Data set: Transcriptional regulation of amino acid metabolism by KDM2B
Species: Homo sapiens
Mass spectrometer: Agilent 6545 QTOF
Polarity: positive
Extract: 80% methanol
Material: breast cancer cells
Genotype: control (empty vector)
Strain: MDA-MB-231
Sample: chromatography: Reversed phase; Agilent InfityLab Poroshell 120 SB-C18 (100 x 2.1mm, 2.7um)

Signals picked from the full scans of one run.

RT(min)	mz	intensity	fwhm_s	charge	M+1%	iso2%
1.18	678.5472	3.7e5	3	-	-	-
1.18	680.4994	3.4e5	3	-	-	-
1.18	346.7263	3.3e5	3	-	-	-
1.18	730.5143	3.3e5	3	-	-	-
1.18	668.5207	3.2e5	3	-	-	-
1.18	662.5268	3.1e5	3	-	-	-
1.18	441.2961	3.1e5	3	-	-	-
1.18	424.7634	3.0e5	2	-	-	-
1.18	484.7177	2.5e5	2	-	-	-
1.18	275.2430	2.4e5	3	-	-	-
1.18	708.5193	2.2e5	3	-	-	-
1.18	848.4327	2.0e5	3	-	-	-
1.18	346.8617	1.9e5	2	-	-	-
1.18	854.4663	1.8e5	3	-	-	-
1.18	724.4829	1.8e5	3	-	-	-
1.19	448.6660	1.4e6	4	-	-	-
1.19	550.6065	1.3e6	3	-	-	-
1.19	572.6353	1.2e6	4	-	-	-
1.19	354.7790	1.2e6	4	-	-	-
1.19	546.6115	1.2e6	4	-	-	-
1.19	338.0493	1.1e6	4	-	-	-
1.19	266.0098	1.1e6	3	-	-	-
1.19	606.5672	1.1e6	3	-	-	-
1.19	364.9150	9.6e5	3	-	-	-
1.19	271.0394	9.6e5	3	-	-	-
1.19	506.6259	9.6e5	4	-	-	-
1.19	782.4399	9.3e5	4	-	-	-
1.19	512.6794	9.1e5	5	-	-	-
1.19	486.6568	8.4e5	4	-	-	-
1.19	604.5707	8.0e5	4	-	-	-
1.19	780.4442	8.0e5	4	-	-	-
1.19	366.9114	7.5e5	3	-	-	-
1.19	225.0339	7.0e5	4	-	-	-
1.19	630.5953	6.5e5	5	-	-	-
1.19	532.6492	5.8e5	4	-	-	-
1.19	197.1004	5.8e5	4	-	-	-
1.19	424.8710	5.7e5	3	-	-	-
1.19	186.9113	5.5e5	3	-	-	-
1.19	328.9974	5.2e5	3	-	-	-
1.19	664.5254	5.2e5	3	-	-	-
1.19	128.0314	5.1e5	2	-	-	-
1.19	403.9092	5.0e5	3	-	-	-
1.19	124.0366	4.9e5	3	-	-	-
1.19	155.0422	4.9e5	4	-	-	-
1.19	634.5908	4.4e5	3	-	-	-
1.19	544.6141	4.4e5	3	-	-	-
1.19	422.8739	4.3e5	3	-	-	-
1.19	401.9121	3.9e5	3	-	-	-
1.19	842.4435	3.7e5	3	-	-	-
1.19	98.0214	3.4e5	3	-	-	-
1.19	592.6041	2.6e5	4	-	-	-
1.19	748.5084	2.2e5	4	-	-	-
1.19	519.8269	2.1e5	3	-	-	-
1.19	177.0241	2.1e5	4	-	-	-
1.20	331.9192	1.5e6	3	-	-	-
1.20	157.1695	1.4e6	3	-	-	-
1.20	378.9240	1.3e6	3	-	-	-
1.20	389.8775	1.1e6	3	-	-	-
1.20	306.9565	1.1e6	3	-	-	-
1.20	368.9565	8.5e5	3	-	-	-
1.20	445.8397	8.1e5	3	-	-	-
1.20	494.8409	7.7e5	3	-	-	-
1.20	308.9533	7.5e5	3	-	-	-
1.20	316.9855	7.0e5	3	-	-	-
1.20	505.7943	6.6e5	3	-	-	-
1.20	250.9949	6.1e5	5	-	-	-
1.20	379.9299	5.5e5	3	-	-	-
1.20	492.8446	5.2e5	2	-	-	-
1.20	397.9106	5.2e5	3	-	-	-
1.20	844.4409	5.1e5	3	-	-	-
1.20	381.9271	5.0e5	3	-	-	-
1.20	337.9036	4.0e5	3	-	-	-
1.20	520.7162	3.8e5	5	-	-	-
1.20	345.8960	3.8e5	3	-	-	-
1.20	434.8858	3.2e5	3	-	-	-
1.21	284.8874	1.4e6	5	-	-	-
1.21	376.9276	1.2e6	3	-	-	-
1.21	134.0443	1.2e6	3	-	-	-
1.21	151.0472	1.1e6	5	-	-	-
1.21	287.9376	1.1e6	3	-	-	-
1.21	106.0499	9.3e5	6	-	-	-
1.21	399.1431	8.7e5	3	-	-	-
1.21	451.8785	8.5e5	3	-	-	-
1.21	349.9379	8.1e5	5	-	-	-
1.21	189.1337	8.0e5	3	-	-	-
1.21	393.9195	7.8e5	4	-	-	-
1.21	229.9793	7.3e5	5	-	-	-
1.21	509.8372	7.2e5	3	-	-	-
1.21	124.9372	6.4e5	8	-	-	-
1.21	438.9278	6.4e5	5	-	-	-
1.21	336.8386	5.6e5	6	-	-	-
1.21	349.1205	5.6e5	3	-	-	-
1.21	178.0081	5.3e5	3	-	-	-
1.21	383.9707	5.2e5	4	-	-	-
1.21	569.8382	5.1e5	3	-	-	-
1.21	407.8962	4.8e5	5	-	-	-
1.21	341.9457	4.6e5	3	-	-	-
1.21	246.1802	4.5e5	3	-	-	-
1.21	382.0567	4.1e5	2	-	-	-
1.21	405.0228	3.9e5	5	-	-	-
